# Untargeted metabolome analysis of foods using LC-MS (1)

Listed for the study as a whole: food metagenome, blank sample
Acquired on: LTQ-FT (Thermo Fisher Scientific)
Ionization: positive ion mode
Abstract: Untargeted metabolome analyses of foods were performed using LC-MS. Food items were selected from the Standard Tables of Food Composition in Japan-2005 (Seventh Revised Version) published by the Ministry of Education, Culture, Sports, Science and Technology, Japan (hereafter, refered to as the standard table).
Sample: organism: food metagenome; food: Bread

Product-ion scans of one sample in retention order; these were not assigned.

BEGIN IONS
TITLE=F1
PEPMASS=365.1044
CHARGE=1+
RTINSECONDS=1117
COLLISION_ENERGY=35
184.997 12
202.999 90
245.013 6
275.206 19
305.187 100
317.013 2
336.186 2
347.192 86
END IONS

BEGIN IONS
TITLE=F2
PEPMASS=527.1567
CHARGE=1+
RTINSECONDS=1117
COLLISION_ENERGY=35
347.149 40
365.222 100
467.346 19
468.262 2
509.445 11
END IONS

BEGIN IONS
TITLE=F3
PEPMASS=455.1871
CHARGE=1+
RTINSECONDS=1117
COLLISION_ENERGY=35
227.986 100
293.030 4
338.901 20
343.979 10
417.208 3
END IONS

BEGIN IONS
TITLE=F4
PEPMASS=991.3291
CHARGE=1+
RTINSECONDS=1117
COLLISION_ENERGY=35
852.469 41
979.865 100
END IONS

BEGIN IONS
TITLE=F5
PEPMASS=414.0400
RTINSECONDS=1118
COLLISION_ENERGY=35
144.819 4
187.178 4
190.107 10
294.054 23
301.167 37
302.302 4
306.864 6
322.370 6
324.117 100
377.746 7
384.289 2
396.216 2
397.392 2
END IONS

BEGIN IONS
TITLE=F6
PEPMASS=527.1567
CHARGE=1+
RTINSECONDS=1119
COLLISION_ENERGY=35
347.128 43
348.120 3
365.248 100
366.153 2
467.297 15
468.058 3
509.382 6
END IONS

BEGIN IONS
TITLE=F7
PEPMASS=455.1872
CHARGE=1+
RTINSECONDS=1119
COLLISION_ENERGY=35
227.906 100
293.182 3
339.102 15
343.947 12
END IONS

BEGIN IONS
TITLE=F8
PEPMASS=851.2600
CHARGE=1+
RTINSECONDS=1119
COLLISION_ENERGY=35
347.225 15
365.190 8
509.250 40
527.293 30
671.444 9
689.284 100
756.348 2
791.305 7
END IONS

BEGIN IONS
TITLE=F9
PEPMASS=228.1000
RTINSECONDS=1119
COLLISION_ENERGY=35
112.040 100
144.177 4
169.177 3
178.076 2
181.923 3
183.130 7
186.936 20
192.198 7
210.150 11
211.216 4
END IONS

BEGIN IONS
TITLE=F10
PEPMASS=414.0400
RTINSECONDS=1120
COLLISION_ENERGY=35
174.023 4
189.208 10
219.181 6
233.842 4
254.138 6
262.930 2
293.818 16
301.138 34
301.848 5
305.760 3
323.970 100
353.958 4
368.037 4
373.224 5
378.189 4
395.957 51
396.650 3
END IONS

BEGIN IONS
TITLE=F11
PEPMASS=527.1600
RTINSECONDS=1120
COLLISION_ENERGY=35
185.072 2
347.214 33
365.172 100
407.119 3
467.171 13
468.384 2
509.221 5
END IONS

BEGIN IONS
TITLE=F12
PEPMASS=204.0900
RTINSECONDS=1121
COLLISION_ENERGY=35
59.899 4
84.943 45
95.986 2
113.946 11
126.000 10
126.841 2
138.037 5
144.970 100
155.997 7
168.012 23
185.980 15
187.100 5
END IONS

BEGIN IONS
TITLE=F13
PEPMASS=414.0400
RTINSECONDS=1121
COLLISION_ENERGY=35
188.987 3
280.085 3
293.345 3
294.198 13
301.254 32
302.371 5
324.018 100
350.079 4
366.990 6
377.853 3
394.866 12
396.120 19
END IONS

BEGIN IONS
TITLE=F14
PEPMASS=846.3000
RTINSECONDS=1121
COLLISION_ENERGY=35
325.267 30
371.400 47
456.289 24
504.284 19
683.026 40
720.667 60
785.979 100
809.611 47
END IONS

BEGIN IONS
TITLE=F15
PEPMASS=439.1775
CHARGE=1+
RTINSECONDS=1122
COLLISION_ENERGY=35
231.055 100
END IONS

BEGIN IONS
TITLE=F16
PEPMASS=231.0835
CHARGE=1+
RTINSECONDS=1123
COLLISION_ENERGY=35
139.866 8
185.049 100
190.071 2
213.172 22
213.999 11
END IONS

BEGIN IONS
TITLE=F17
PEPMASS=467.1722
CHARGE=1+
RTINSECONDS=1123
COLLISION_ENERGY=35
259.161 100
286.917 3
305.275 4
319.128 3
324.104 8
420.953 3
449.165 8
END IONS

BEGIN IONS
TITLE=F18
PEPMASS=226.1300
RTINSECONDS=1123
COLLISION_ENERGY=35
147.934 4
162.850 100
179.970 16
END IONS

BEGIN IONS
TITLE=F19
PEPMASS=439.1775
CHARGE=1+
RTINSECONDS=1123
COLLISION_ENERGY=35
231.062 100
232.093 73
278.250 3
393.835 3
422.219 5
END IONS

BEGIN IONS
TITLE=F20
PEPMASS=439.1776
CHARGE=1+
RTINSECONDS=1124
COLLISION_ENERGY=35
231.064 100
END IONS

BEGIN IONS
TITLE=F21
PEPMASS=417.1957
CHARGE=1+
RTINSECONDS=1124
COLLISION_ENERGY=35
162.904 96
204.245 22
236.225 8
242.261 6
242.970 9
250.926 45
260.107 21
264.229 42
270.118 18
272.082 23
284.176 59
297.221 35
351.409 29
352.136 8
357.677 12
367.165 17
368.335 38
369.227 58
380.925 15
382.658 13
398.659 64
399.359 100
400.389 62
END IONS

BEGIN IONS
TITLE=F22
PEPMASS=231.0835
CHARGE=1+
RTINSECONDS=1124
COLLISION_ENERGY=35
116.025 3
143.132 7
143.982 8
171.054 3
185.086 100
212.926 8
END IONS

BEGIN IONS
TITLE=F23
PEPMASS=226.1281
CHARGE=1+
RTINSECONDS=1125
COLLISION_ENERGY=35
162.909 16
180.026 4
208.256 15
208.906 100
END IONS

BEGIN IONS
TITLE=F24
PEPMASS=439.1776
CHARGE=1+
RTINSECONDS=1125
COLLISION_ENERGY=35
230.941 100
232.171 32
235.085 3
259.310 3
274.058 7
277.260 3
290.317 6
297.206 5
312.115 23
324.074 12
332.709 11
356.263 4
358.724 6
362.285 3
368.080 3
375.759 9
379.308 8
381.415 20
382.033 27
385.037 4
393.220 4
394.084 15
396.073 20
404.375 14
412.209 2
422.331 40
425.042 5
430.782 8
END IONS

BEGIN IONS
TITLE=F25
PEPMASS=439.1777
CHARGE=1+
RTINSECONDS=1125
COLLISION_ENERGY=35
231.058 100
END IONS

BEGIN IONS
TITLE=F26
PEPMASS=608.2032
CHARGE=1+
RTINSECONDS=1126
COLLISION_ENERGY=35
314.132 3
476.209 100
END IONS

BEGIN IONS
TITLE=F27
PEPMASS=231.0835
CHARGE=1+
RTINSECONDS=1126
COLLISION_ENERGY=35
142.000 3
142.963 5
143.949 3
171.030 2
185.017 100
213.011 6
214.080 3
END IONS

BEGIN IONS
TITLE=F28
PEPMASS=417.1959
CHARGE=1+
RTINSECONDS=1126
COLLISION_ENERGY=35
175.206 7
211.216 6
225.228 10
237.121 6
239.158 14
242.228 11
253.172 15
254.148 16
255.224 26
260.326 6
264.238 7
270.086 15
271.176 6
288.318 19
297.113 6
325.931 9
327.170 18
328.961 13
329.666 7
351.252 9
355.429 7
357.298 10
358.273 6
365.174 7
376.226 9
381.217 42
382.334 10
388.442 6
390.852 7
398.409 22
399.296 100
400.220 13
401.691 28
405.060 12
408.129 50
409.066 19
END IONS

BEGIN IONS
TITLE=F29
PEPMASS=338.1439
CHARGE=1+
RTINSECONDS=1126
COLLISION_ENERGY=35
129.980 83
144.917 12
162.974 40
175.983 3
208.756 72
234.998 3
263.024 6
291.860 100
320.264 35
328.961 10
END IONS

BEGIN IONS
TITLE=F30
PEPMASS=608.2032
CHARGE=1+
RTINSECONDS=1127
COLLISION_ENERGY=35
314.217 3
476.212 100
END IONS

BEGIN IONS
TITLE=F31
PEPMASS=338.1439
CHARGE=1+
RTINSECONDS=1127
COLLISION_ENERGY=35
129.930 100
162.922 22
175.019 3
176.074 2
190.062 4
206.154 7
214.264 3
233.211 3
235.105 3
258.286 2
262.898 3
264.121 2
278.220 5
281.759 4
291.875 99
293.221 2
302.235 4
314.266 4
320.263 35
321.212 12
329.257 8
331.198 5
332.236 7
END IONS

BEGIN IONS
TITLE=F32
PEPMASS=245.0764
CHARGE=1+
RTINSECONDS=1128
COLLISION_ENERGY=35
112.906 100
133.032 3
209.166 4
217.132 3
227.122 16
228.148 2
END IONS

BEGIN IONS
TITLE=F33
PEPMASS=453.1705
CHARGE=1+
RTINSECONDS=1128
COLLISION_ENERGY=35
272.080 5
274.059 3
290.275 5
291.120 3
304.054 2
307.131 2
321.367 3
322.920 2
334.394 2
363.147 4
375.278 2
388.162 7
389.128 3
393.388 4
398.317 4
399.294 3
404.252 5
405.292 3
406.986 13
412.238 5
416.243 9
422.487 3
425.291 3
434.154 100
435.201 33
436.373 9
443.301 32
443.996 15
END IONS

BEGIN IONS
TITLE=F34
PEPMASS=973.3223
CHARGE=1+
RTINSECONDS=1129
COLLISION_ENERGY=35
324.799 16
429.123 21
486.212 5
486.887 50
509.716 14
640.836 4
648.948 100
706.335 30
809.065 3
876.944 23
884.560 3
END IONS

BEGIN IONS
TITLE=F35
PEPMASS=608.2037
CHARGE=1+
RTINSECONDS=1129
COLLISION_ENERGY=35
314.207 4
476.173 100
END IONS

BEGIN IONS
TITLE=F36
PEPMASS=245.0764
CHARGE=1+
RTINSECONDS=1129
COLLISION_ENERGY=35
112.930 100
209.158 2
227.025 11
228.196 3
END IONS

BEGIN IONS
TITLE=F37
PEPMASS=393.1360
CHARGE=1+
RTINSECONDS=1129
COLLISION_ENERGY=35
185.015 4
231.140 71
305.172 2
347.149 100
375.188 3
END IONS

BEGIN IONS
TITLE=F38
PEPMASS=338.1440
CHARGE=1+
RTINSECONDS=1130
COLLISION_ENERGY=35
129.895 73
162.911 37
207.134 3
208.778 43
268.753 6
290.277 3
291.897 100
301.899 4
320.268 16
329.310 8
END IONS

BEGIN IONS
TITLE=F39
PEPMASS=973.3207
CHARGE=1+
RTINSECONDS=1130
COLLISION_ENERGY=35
285.130 4
325.067 54
330.904 6
364.145 17
367.022 22
450.987 28
486.287 57
486.939 39
626.037 11
648.828 100
704.911 22
706.409 12
780.149 11
786.709 31
811.028 16
954.662 5
END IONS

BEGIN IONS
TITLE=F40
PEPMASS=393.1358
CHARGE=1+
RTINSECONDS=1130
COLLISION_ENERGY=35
185.085 6
231.123 75
305.010 2
347.134 100
352.851 4
375.052 2
379.903 3
384.336 2
END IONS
